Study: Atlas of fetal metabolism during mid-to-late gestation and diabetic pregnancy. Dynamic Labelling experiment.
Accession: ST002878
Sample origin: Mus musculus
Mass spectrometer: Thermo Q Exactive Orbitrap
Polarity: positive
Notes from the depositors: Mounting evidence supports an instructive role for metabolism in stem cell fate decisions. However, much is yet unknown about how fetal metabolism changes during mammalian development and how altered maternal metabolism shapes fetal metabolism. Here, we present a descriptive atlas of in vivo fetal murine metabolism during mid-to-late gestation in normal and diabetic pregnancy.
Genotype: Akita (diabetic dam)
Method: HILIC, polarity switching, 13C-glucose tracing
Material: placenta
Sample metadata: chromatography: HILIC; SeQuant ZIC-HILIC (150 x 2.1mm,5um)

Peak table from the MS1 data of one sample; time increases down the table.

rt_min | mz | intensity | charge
2.66 | 396.8466 | 4.4e3 | -
2.66 | 406.2011 | 4.2e3 | -
2.72 | 290.8831 | 1.6e4 | -
2.72 | 123.0700 | 1.4e4 | -
2.72 | 175.0473 | 1.2e4 | -
2.72 | 206.0806 | 1.1e4 | -
2.72 | 112.1247 | 6.6e3 | -
2.72 | 366.8724 | 5.8e3 | -
2.72 | 112.1210 | 5.8e3 | -
2.72 | 252.1080 | 5.6e3 | -
2.72 | 234.1843 | 4.4e3 | -
2.78 | 112.1082 | 4.5e4 | -
2.78 | 220.1318 | 2.3e4 | -
2.78 | 97.0399 | 1.3e4 | -
2.78 | 125.0820 | 8.0e3 | -
2.78 | 199.1071 | 6.4e3 | -
2.78 | 335.1562 | 5.4e3 | -
2.78 | 209.1531 | 4.7e3 | -
2.84 | 318.2990 | 1.8e4 | -
2.84 | 356.8543 | 1.0e4 | -
2.84 | 384.2195 | 8.5e3 | -
2.84 | 227.1131 | 7.6e3 | -
2.84 | 88.0396 | 4.8e3 | -
2.90 | 142.0858 | 8.7e4 | -
2.90 | 134.0597 | 8.3e4 | -
2.90 | 168.0651 | 7.4e4 | 1
2.90 | 150.0546 | 5.2e4 | -
2.90 | 88.0219 | 4.8e4 | -
2.90 | 147.0759 | 1.9e4 | -
2.90 | 250.8908 | 1.9e4 | -
2.90 | 124.0390 | 1.8e4 | -
2.90 | 169.0605 | 1.5e4 | -
2.90 | 300.1795 | 1.3e4 | -
2.90 | 187.0960 | 1.1e4 | -
2.90 | 250.0924 | 7.8e3 | -
2.90 | 226.0888 | 5.9e3 | -
2.90 | 182.0478 | 5.8e3 | -
2.90 | 185.1167 | 4.9e3 | -
2.90 | 370.2317 | 4.6e3 | -
2.90 | 191.1637 | 4.6e3 | -
2.90 | 121.0282 | 4.1e3 | -
2.90 | 179.1061 | 3.9e3 | -
2.95 | 280.1533 | 3.3e4 | 1
2.95 | 254.1165 | 2.4e4 | -
2.95 | 182.0556 | 2.0e4 | -
2.95 | 85.0278 | 1.5e4 | -
2.95 | 220.1084 | 1.3e4 | -
2.95 | 192.0862 | 8.8e3 | -
2.95 | 247.1667 | 7.0e3 | -
2.95 | 206.0476 | 6.7e3 | -
2.95 | 117.1022 | 6.7e3 | -
2.95 | 105.0741 | 6.2e3 | -
2.95 | 87.0556 | 6.1e3 | -
2.95 | 227.1017 | 6.0e3 | -
2.95 | 220.1030 | 5.6e3 | -
2.95 | 208.1327 | 5.5e3 | -
2.95 | 250.9991 | 4.6e3 | -
3.01 | 266.1377 | 8.3e4 | 1
3.01 | 184.0964 | 4.8e4 | 1
3.01 | 95.0606 | 3.6e4 | -
3.01 | 151.0607 | 3.5e4 | -
3.01 | 255.1442 | 1.9e4 | -
3.01 | 220.1062 | 1.6e4 | -
3.01 | 220.1274 | 1.1e4 | -
3.01 | 221.1151 | 9.4e3 | -
3.01 | 346.2209 | 8.8e3 | -
3.01 | 174.0215 | 6.4e3 | -
3.01 | 245.1171 | 6.2e3 | -
3.01 | 153.1383 | 5.5e3 | -
3.01 | 238.1064 | 4.2e3 | -
3.06 | 244.1535 | 7.7e4 | 1
3.06 | 90.0553 | 5.0e4 | -
3.06 | 258.0729 | 4.7e4 | -
3.06 | 132.0653 | 4.5e4 | -
3.06 | 246.1136 | 2.9e4 | -
3.06 | 206.1171 | 2.6e4 | -
3.06 | 154.0607 | 1.7e4 | -
3.06 | 324.0903 | 1.6e4 | -
3.06 | 109.0319 | 1.5e4 | -
3.06 | 248.1273 | 1.4e4 | -
3.06 | 290.1952 | 1.3e4 | -
3.06 | 264.0809 | 1.2e4 | -
3.06 | 200.0912 | 1.0e4 | -
3.06 | 117.0547 | 1.0e4 | -
3.06 | 188.0372 | 8.5e3 | -
3.06 | 204.0862 | 8.1e3 | -
3.06 | 143.0893 | 8.1e3 | -
3.06 | 273.0447 | 8.1e3 | -
3.06 | 116.0342 | 7.4e3 | -
3.06 | 305.0843 | 6.4e3 | -
3.06 | 180.0875 | 6.2e3 | -
3.06 | 151.0750 | 5.8e3 | -
3.06 | 228.1225 | 5.0e3 | -
3.06 | 298.1636 | 4.5e3 | -
3.06 | 241.2155 | 3.6e3 | -
3.12 | 102.0914 | 3.7e4 | -
3.12 | 171.0759 | 2.7e4 | -
3.12 | 173.0805 | 2.3e4 | -
3.12 | 288.1794 | 1.6e4 | -
3.12 | 162.9973 | 1.4e4 | -
